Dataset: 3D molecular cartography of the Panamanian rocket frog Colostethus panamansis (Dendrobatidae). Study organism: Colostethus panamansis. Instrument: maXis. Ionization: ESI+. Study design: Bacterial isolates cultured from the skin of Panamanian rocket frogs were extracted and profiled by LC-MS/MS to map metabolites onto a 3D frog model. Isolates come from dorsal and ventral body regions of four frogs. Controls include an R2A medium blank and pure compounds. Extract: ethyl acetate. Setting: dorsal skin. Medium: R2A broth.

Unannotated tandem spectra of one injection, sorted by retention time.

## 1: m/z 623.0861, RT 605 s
Peak m/z	269.960	289.969	290.955	329.989	331.983	351.997	353.987	373.996	394.005	414.015	416.007	456.029	458.026	476.035	478.031	479.025	540.054	541.054	558.065	623.086
int	4	5	4	4	11	6	5	6	21	12	12	13	7	24	32	4	87	11	24	100

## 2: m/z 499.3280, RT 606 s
Peak m/z	124.063	138.030	142.101	165.132	176.152	203.053	203.095	220.109	225.185	226.088	235.979	243.161	253.063	312.029	320.319	349.151	397.119	401.113	446.295	450.162	480.766	499.329
int	9	8	7	8	8	9	8	7	7	11	7	7	9	9	8	7	7	7	8	8	9	100

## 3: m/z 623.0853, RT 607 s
Peak m/z	269.962	287.975	289.966	311.973	329.986	331.983	349.996	351.993	394.004	396.003	414.015	416.008	456.026	458.020	476.037	478.031	479.026	540.053	541.057	558.066	559.067	623.086
int	7	4	10	5	6	12	4	11	24	4	15	11	21	5	22	38	5	93	13	34	4	100

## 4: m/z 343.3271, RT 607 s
Peak m/z	113.121	123.087	123.127	141.113	142.097	146.039	157.100	163.107	172.037	177.113	183.196	188.086	196.114	199.128	209.152	211.089	211.123	240.253	241.257	284.138	298.346	341.132
int	18	8	12	10	10	8	8	9	8	14	12	23	34	10	9	8	12	100	16	8	8	7

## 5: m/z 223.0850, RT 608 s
Peak m/z	115.059	136.120	139.109	140.117	148.026	163.095	165.100	166.120	170.991	171.054	176.954	179.022	182.003	182.088	191.016	207.048	208.027	208.045	209.030	210.024
int	23	20	22	19	21	24	21	20	19	31	18	19	21	19	78	100	23	35	78	22

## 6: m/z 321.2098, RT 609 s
Peak m/z	103.061	103.083	120.091	121.094	126.060	128.119	129.116	130.081	135.011	139.149	149.074	165.074	166.102	168.098	175.098	177.096	179.100	189.021	197.130	264.135	290.089	309.115
int	7	4	100	14	5	35	8	5	4	4	7	4	15	5	5	5	4	4	4	4	4	4

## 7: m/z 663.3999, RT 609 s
Peak m/z	123.126	166.101	188.085	196.109	211.221	335.236	338.156	343.193	344.155	344.196	345.206	523.521	524.519	525.528
int	1	1	9	6	1	1	1	100	2	12	3	14	3	1

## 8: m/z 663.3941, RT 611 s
Peak m/z	95.094	112.089	126.068	194.007	196.113	211.224	227.065	239.247	254.279	323.178	343.197	344.197	351.242	353.251	367.170	391.230	407.210	419.930	523.526	524.525	525.521	622.093
int	13	8	8	7	10	30	11	10	8	7	51	7	11	8	11	7	7	7	100	69	8	24

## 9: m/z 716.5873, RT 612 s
Peak m/z	95.089	126.026	135.130	138.151	170.076	183.164	195.117	235.130	237.247	242.307	244.143	278.055	280.291	339.320	341.131	353.264	431.085	481.364	558.138	575.498	575.555	576.559
int	9	11	19	8	8	8	7	7	10	12	8	7	11	10	9	19	7	8	9	13	100	60

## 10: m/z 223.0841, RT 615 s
Peak m/z	95.068	111.094	134.038	134.073	143.066	144.967	149.070	151.043	153.060	169.047	181.145	187.986	189.035	190.991	191.018	195.047	197.032	207.049	208.055	209.034	210.036	215.009
int	14	14	17	13	17	13	19	15	14	17	15	11	13	24	100	13	14	64	27	78	13	12

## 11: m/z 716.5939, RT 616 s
Peak m/z	121.074	148.934	151.164	196.085	237.248	265.271	280.290	281.283	311.285	343.201	353.157	381.195	395.285	399.212	431.243	550.553	572.541	575.479	575.558	576.561	577.577	670.514
int	6	5	5	5	5	11	9	5	7	12	5	6	5	5	5	7	6	5	100	40	7	8

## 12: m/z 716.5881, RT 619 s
Peak m/z	95.092	96.101	123.125	124.133	173.108	177.186	227.116	237.242	265.275	280.297	311.285	317.140	339.317	343.193	393.254	484.198	550.547	572.529	575.558	576.480	576.560	577.566
int	5	5	13	7	5	5	5	8	19	5	7	5	9	12	5	5	6	5	100	6	56	12

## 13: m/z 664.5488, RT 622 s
Peak m/z	109.110	137.139	173.110	190.057	190.123	193.215	211.222	214.110	239.268	254.265	282.308	285.248	313.300	314.716	351.226	367.163	523.518	524.519	525.494	571.317	622.049	622.106
int	4	4	5	4	4	4	10	4	9	10	4	7	9	4	4	4	100	29	5	3	6	6

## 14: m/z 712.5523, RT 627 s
Peak m/z	95.093	120.974	123.123	135.127	153.151	164.021	223.118	251.120	306.845	342.192	349.196	387.212	413.243	549.534	550.546	571.519	572.534	575.549	669.502	670.524	680.253	712.556
int	14	11	9	9	7	38	9	6	7	8	9	9	18	23	11	36	23	100	17	9	7	27

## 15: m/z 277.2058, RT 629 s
Peak m/z	105.078	128.061	132.096	135.104	149.141	161.108	163.094	169.024	177.149	179.119	183.139	191.137	201.180	211.039	218.116	219.156	219.200	235.189	236.194	243.059	275.134	277.203
int	4	5	10	4	6	6	6	5	4	37	6	7	5	6	4	17	5	100	21	5	5	40

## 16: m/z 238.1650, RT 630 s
Peak m/z	106.079	107.092	108.090	109.073	119.096	122.102	134.106	136.122	148.087	150.142	154.138	164.918	178.138	178.182	179.075	179.139	183.123	191.100	195.050	195.103	200.130	238.164
int	4	3	5	13	11	3	3	22	23	12	4	3	100	3	3	9	3	3	3	3	3	15

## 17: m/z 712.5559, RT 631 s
Peak m/z	112.124	120.973	164.020	214.126	233.144	237.237	265.284	283.196	287.916	321.297	347.149	365.222	384.998	415.234	549.533	550.539	571.523	572.515	575.551	620.335	669.501	712.548
int	9	32	33	8	8	10	13	9	8	8	9	10	13	8	38	15	52	13	100	9	32	36

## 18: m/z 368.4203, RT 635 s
Peak m/z	100.115	102.099	109.111	110.037	111.993	112.095	119.093	142.059	144.071	155.160	179.084	181.138	197.121	205.126	207.110	208.117	211.166	268.287	326.358	330.262	333.186	368.422
int	4	6	4	5	5	5	5	4	4	5	5	7	5	6	8	5	5	18	4	4	6	100

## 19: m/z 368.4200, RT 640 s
Peak m/z	101.050	102.096	104.070	107.100	119.095	127.125	136.085	141.090	142.172	143.116	157.111	162.079	164.936	187.162	204.097	218.151	253.126	268.288	270.296	299.338	307.160	368.422
int	6	5	6	5	7	5	5	5	5	6	8	5	7	5	5	6	6	5	5	5	8	100

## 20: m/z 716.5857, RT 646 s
Peak m/z	95.092	111.087	120.977	135.130	149.147	155.024	164.024	165.177	219.228	237.241	265.272	280.295	311.282	329.058	337.313	453.204	550.535	572.508	575.555	576.559	577.557	713.559
int	3	6	4	4	5	5	6	3	7	11	7	6	5	3	3	4	5	3	100	37	8	5

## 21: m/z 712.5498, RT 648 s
Peak m/z	95.094	97.112	120.979	135.128	138.985	151.160	164.022	165.172	219.231	237.240	265.276	280.285	413.251	433.276	549.539	550.540	571.527	572.518	575.552	669.504	670.509	712.551
int	12	7	35	10	10	8	55	8	7	14	16	7	10	8	53	19	56	17	100	26	9	23

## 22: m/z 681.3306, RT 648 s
Peak m/z	115.092	123.048	150.106	165.174	170.122	179.092	207.129	215.080	293.164	295.115	315.172	319.246	367.317	425.310	545.324	589.305	591.329	592.343	593.347	635.319	679.515	681.334
int	4	5	3	4	4	4	3	4	4	4	5	4	5	3	5	5	11	5	6	8	16	100

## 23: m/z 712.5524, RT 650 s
Peak m/z	120.978	123.131	146.010	164.021	265.276	295.175	301.150	308.329	333.325	354.181	403.080	413.241	415.264	549.532	550.538	551.553	571.518	572.519	575.553	669.507	670.510	712.552
int	19	7	11	59	6	5	6	10	5	6	6	8	7	38	15	8	45	11	100	35	11	30

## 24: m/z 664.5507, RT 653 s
Peak m/z	103.121	111.128	123.123	173.039	195.076	211.224	239.262	254.270	255.285	282.301	284.045	285.267	324.154	335.254	337.257	337.278	365.183	405.079	523.522	524.523	525.528	622.088
int	3	5	3	3	3	11	11	7	2	5	3	7	3	6	3	3	4	3	100	37	7	4

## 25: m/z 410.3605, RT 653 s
Peak m/z	109.111	130.127	135.141	144.036	156.976	160.060	171.029	173.038	174.988	186.094	197.026	205.062	219.131	235.077	274.085	351.324	364.217	368.419	369.424	391.178	408.346	410.361
int	8	15	10	7	8	8	17	13	18	8	7	11	7	9	8	12	8	10	9	14	27	100

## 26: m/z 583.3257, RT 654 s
Peak m/z	127.064	209.092	226.122	228.215	235.048	243.106	253.124	262.096	281.142	283.148	289.184	297.131	337.314	357.205	379.222	419.057	469.041	527.419	537.318	558.058	581.165	583.324
int	3	3	4	3	4	6	3	5	5	5	4	4	3	4	4	4	4	4	3	11	3	100

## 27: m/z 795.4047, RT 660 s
Peak m/z	101.084	133.074	136.068	141.115	182.078	191.111	253.131	256.179	283.172	363.075	388.300	406.330	408.345	410.328	421.325	538.871	569.307	658.311	659.403	665.379	705.416	795.413
int	4	5	4	4	5	5	4	5	5	6	4	5	7	6	5	4	4	5	5	4	9	100

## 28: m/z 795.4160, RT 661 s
Peak m/z	115.084	173.095	197.088	265.141	266.186	305.135	309.170	314.137	347.130	403.106	408.340	456.233	634.330	642.631	643.398	660.403	696.015	705.422	734.556	750.413	780.130	795.412
int	9	5	5	5	5	5	6	5	5	6	7	5	5	5	5	7	5	5	7	6	5	100

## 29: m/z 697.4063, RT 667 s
Peak m/z	103.130	116.122	128.080	149.084	190.050	195.125	203.015	227.111	229.145	240.915	241.136	286.840	307.069	308.185	333.236	395.213	395.280	408.215	421.116	553.558	681.639	697.405
int	6	7	10	7	7	6	7	8	6	6	6	6	6	6	6	6	6	6	6	8	6	100

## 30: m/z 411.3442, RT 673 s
Peak m/z	102.107	137.073	138.066	153.024	158.994	173.029	176.001	177.029	197.161	214.243	221.097	224.087	243.095	264.196	331.227	368.322	368.388	368.436	369.442	370.441	394.474	409.347
int	9	7	6	8	7	7	6	6	6	6	8	8	7	7	8	6	9	100	35	12	7	15

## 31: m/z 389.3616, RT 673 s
Peak m/z	97.112	114.073	123.085	130.083	133.080	143.028	167.076	169.050	169.076	207.058	223.092	225.074	226.076	227.055	228.054	229.113	281.097	283.064	285.048	299.098	300.106	351.327
int	6	6	5	6	10	6	15	8	5	18	43	100	17	12	6	5	8	8	8	24	11	6

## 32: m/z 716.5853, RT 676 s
Peak m/z	95.100	120.983	121.123	151.175	164.036	165.190	167.166	237.261	247.277	265.301	280.307	308.342	311.306	339.344	421.305	550.591	572.577	574.575	575.600	576.606	577.607	713.609
int	6	3	4	4	8	3	3	11	3	6	4	4	6	5	6	5	8	3	100	33	12	5

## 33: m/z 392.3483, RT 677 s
Peak m/z	112.067	112.092	120.932	131.104	134.122	145.100	169.108	183.076	185.069	185.162	192.087	225.078	226.076	232.150	243.165	245.151	250.126	301.103	302.110	374.124	374.376	390.363
int	32	29	40	31	36	50	37	37	40	30	32	77	50	32	39	42	30	45	36	35	31	100

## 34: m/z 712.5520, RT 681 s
Peak m/z	111.136	120.986	123.057	124.036	135.137	137.153	139.134	146.023	164.036	182.047	195.133	237.260	392.381	433.310	549.577	550.583	571.567	572.563	575.600	669.549	670.549	709.557
int	6	29	5	5	13	6	5	5	100	8	6	22	6	14	60	31	41	19	56	33	26	6

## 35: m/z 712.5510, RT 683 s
Peak m/z	120.985	122.996	146.023	164.034	233.041	237.257	280.316	305.112	309.215	396.309	415.274	549.576	550.582	551.593	571.564	572.565	575.596	589.576	669.553	670.568	671.565	697.413
int	25	5	8	56	7	8	8	5	5	5	6	67	13	5	70	23	100	6	26	17	8	5

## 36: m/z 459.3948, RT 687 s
Peak m/z	97.117	123.102	159.104	171.095	177.139	179.152	194.123	198.084	199.100	204.096	223.100	231.105	232.123	238.158	272.190	297.234	299.231	325.204	352.169	398.281	443.361	444.470
int	70	86	59	61	75	79	68	74	92	78	58	100	68	59	68	82	62	69	60	64	59	74

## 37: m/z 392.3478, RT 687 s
Peak m/z	95.100	116.050	123.062	123.135	126.079	136.080	138.076	193.120	216.141	234.055	236.202	237.141	237.198	238.129	250.215	264.236	288.806	295.210	348.233	352.103	390.234	390.361
int	5	8	7	9	5	6	7	6	5	6	100	6	11	5	37	24	7	6	7	5	6	34

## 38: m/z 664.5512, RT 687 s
Peak m/z	95.099	123.061	123.097	123.135	211.239	239.275	249.128	254.295	261.201	285.294	297.279	313.326	366.374	368.435	369.249	392.378	394.399	523.468	523.558	524.558	525.568	622.131
int	3	3	3	3	12	12	3	6	3	6	3	8	3	4	4	7	6	4	100	46	11	4

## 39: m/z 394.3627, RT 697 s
Peak m/z	98.088	103.071	109.122	123.094	123.132	163.054	198.148	206.152	219.197	220.072	223.135	225.215	236.193	249.128	287.280	291.224	295.161	295.259	300.211	310.338	336.283	392.373
int	8	5	6	7	5	5	6	5	5	6	6	5	10	5	5	14	5	6	5	5	5	100

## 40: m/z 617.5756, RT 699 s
Peak m/z	301.190	319.273	320.305	321.307	322.296	323.175	394.034	478.065	540.092	558.100	615.596
int	1	7	100	24	2	2	2	2	3	2	4

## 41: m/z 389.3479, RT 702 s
Peak m/z	114.075	118.004	121.122	122.082	125.123	131.139	132.082	133.926	139.097	191.132	193.106	223.245	225.081	241.213	250.213	321.226	352.341	353.321	369.440	370.136	370.347	387.258
int	45	74	43	44	44	42	69	38	37	56	43	43	48	65	45	41	100	37	81	37	54	37

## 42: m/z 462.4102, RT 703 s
Peak m/z	112.100	113.118	114.149	125.089	129.120	154.099	179.144	181.162	191.151	209.160	210.164	211.060	225.077	226.190	227.057	227.192	228.178	269.172	299.106	301.096	355.400	399.232
int	3	2	2	15	4	4	2	4	2	100	15	4	7	64	9	10	2	3	5	2	2	2

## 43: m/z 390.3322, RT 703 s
Peak m/z	141.109	149.048	151.119	165.121	171.120	175.148	224.109	250.217	257.300	352.339	388.350
int	24	36	23	23	24	23	32	100	25	36	26

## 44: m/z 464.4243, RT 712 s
Peak m/z	100.109	115.093	123.095	127.106	135.097	149.115	183.176	195.139	200.163	211.058	211.174	212.177	225.084	227.050	228.204	229.207	281.094	327.149	359.309	418.250	420.255	462.336
int	5	8	5	16	6	4	5	5	4	10	100	5	9	13	59	14	8	6	6	10	5	5

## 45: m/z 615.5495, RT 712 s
Peak m/z	111.132	133.118	155.199	167.085	189.118	220.247	247.172	261.127	274.161	304.358	333.209	333.254	335.264	335.347	359.074	403.402	518.366	523.238	577.594	599.635	601.571	613.442
int	62	59	54	54	65	54	54	60	55	60	67	76	73	100	86	80	74	56	81	61	60	96

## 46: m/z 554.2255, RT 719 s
Peak m/z	223.097	224.095	225.074	227.071	267.033	281.091	282.095	285.052	286.051	287.047	299.106	300.104	301.108	303.060	355.119	356.123	357.117	359.088	371.157	372.153	373.130	551.704
int	67	27	72	14	13	19	6	32	7	6	67	22	8	8	100	32	11	7	16	13	13	6

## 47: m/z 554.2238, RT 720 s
Peak m/z	167.081	207.059	223.095	224.097	225.075	226.076	227.061	267.038	269.021	281.092	283.084	285.051	286.050	299.104	300.103	301.103	303.059	355.119	356.123	357.118	359.081	371.155
int	8	6	75	19	74	11	9	10	10	9	7	39	12	77	28	15	10	100	34	14	7	12

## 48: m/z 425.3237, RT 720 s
Peak m/z	108.109	111.100	112.093	114.106	134.052	153.023	155.036	171.033	194.980	215.171	217.083	258.266	285.198	301.181	306.109	334.178	347.346	378.255	407.354	410.072	423.204	423.322
int	71	81	94	64	66	66	62	81	97	66	60	60	66	60	62	62	100	72	74	60	84	88

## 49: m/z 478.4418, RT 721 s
Peak m/z	112.093	113.057	123.132	125.087	129.123	141.123	191.132	198.201	223.097	225.075	225.192	226.191	242.220	243.228	285.159	294.204	299.103	403.327	432.262	434.288	435.261	458.434
int	5	5	5	4	6	5	6	6	5	5	100	8	98	10	4	4	8	5	11	5	5	5

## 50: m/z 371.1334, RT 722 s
Peak m/z	95.095	97.081	107.102	109.057	109.116	116.122	133.123	149.071	149.149	158.175	267.044	269.011	281.088	285.050	287.042	299.098	300.108	325.359	326.364	368.443	369.323	369.448
int	8	7	9	7	14	8	11	9	8	6	13	9	9	23	8	19	7	15	14	100	13	65

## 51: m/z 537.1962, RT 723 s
Peak m/z	165.111	223.093	225.072	280.299	281.332	282.319	283.074	283.320	285.049	286.052	287.053	299.104	299.348	300.100	301.104	303.057	355.120	356.115	457.885	461.340	534.448	534.554
int	6	10	15	6	10	100	7	26	15	6	6	21	14	9	12	9	28	8	6	9	7	8

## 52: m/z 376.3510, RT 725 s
Peak m/z	105.052	148.127	149.111	157.080	161.046	169.137	179.122	219.098	228.165	235.163	242.078	246.252	263.230	267.109	277.191	281.177	290.141	308.344	320.100	324.146	357.370	374.356
int	9	6	8	6	5	7	6	7	5	9	6	5	5	7	5	6	6	6	6	6	7	100

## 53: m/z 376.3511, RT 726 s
Peak m/z	101.072	105.089	114.070	143.098	152.092	153.076	171.138	203.084	203.133	206.180	207.140	212.164	222.164	251.049	252.159	270.170	296.166	309.337	320.240	332.304	373.210	374.354
int	5	5	4	4	4	4	5	5	3	4	4	4	4	4	4	5	3	4	4	4	5	100

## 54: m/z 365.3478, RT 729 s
Peak m/z	107.098	109.126	110.083	119.100	121.121	124.092	128.131	149.153	150.112	168.161	176.110	208.196	222.217	245.100	320.340	321.344	323.195	323.259	346.343	348.339	349.341	363.232
int	4	4	5	7	5	11	5	5	5	5	5	19	10	6	100	22	6	5	5	78	25	5

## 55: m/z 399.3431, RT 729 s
Peak m/z	97.082	123.133	139.096	147.097	156.123	156.159	161.032	181.149	185.136	212.177	251.143	255.142	263.207	265.134	291.203	328.183	334.102	336.274	340.312	354.236	397.343	397.378
int	25	32	25	17	18	40	18	31	23	27	20	19	18	18	30	18	22	100	17	18	28	20

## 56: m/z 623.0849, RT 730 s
Peak m/z	126.008	269.975	274.969	287.986	289.982	290.972	330.001	331.999	352.010	354.003	394.023	414.037	416.027	456.050	458.047	476.059	478.052	540.081	541.086	558.093	559.089	620.524
int	7	7	7	5	8	5	8	15	8	6	24	15	14	24	10	27	39	100	10	34	8	7

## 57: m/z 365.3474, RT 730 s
Peak m/z	97.080	102.108	123.062	137.115	139.125	180.198	189.129	191.179	208.201	222.220	225.217	236.229	237.137	264.264	289.210	309.216	320.337	321.342	348.244	348.339	349.342	363.343
int	6	5	6	5	6	12	6	6	17	5	8	11	5	5	6	9	100	28	7	90	9	7

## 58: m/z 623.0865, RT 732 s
Peak m/z	267.976	289.982	291.977	322.314	330.010	331.997	333.997	352.013	352.989	392.037	394.028	414.038	416.030	456.049	458.052	476.060	478.059	479.063	540.013	540.083	541.080	558.097
int	5	5	6	14	7	14	6	7	4	4	20	13	8	19	8	19	37	5	6	100	12	29

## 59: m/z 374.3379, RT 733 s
Peak m/z	373.269	374.355
int	1	100

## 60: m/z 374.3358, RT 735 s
Peak m/z	374.352
int	100

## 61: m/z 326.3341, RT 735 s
Peak m/z	95.077	95.096	97.113	107.096	109.115	111.098	111.131	119.106	121.119	125.111	135.133	139.134	149.081	149.155	265.203	265.289	282.207	282.317	284.335	308.337	309.327	310.322
int	6	15	5	5	5	5	11	6	13	5	10	8	5	5	5	7	6	5	7	100	40	13

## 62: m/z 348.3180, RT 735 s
Peak m/z	95.097	117.981	120.098	125.105	130.074	131.050	137.111	142.090	151.173	187.141	195.087	202.052	203.106	212.185	227.079	227.192	237.146	306.181	322.202	330.314	330.340	335.340
int	77	56	59	57	70	59	53	51	63	60	50	72	48	48	53	62	50	100	86	50	57	66

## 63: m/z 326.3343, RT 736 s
Peak m/z	95.095	97.112	99.095	109.112	121.118	123.126	135.104	149.154	156.123	161.148	163.167	177.187	207.129	226.241	265.287	266.291	280.187	282.208	283.085	308.336	309.327	310.328
int	14	6	7	8	22	7	7	12	7	6	7	7	9	8	8	6	13	10	6	100	48	7
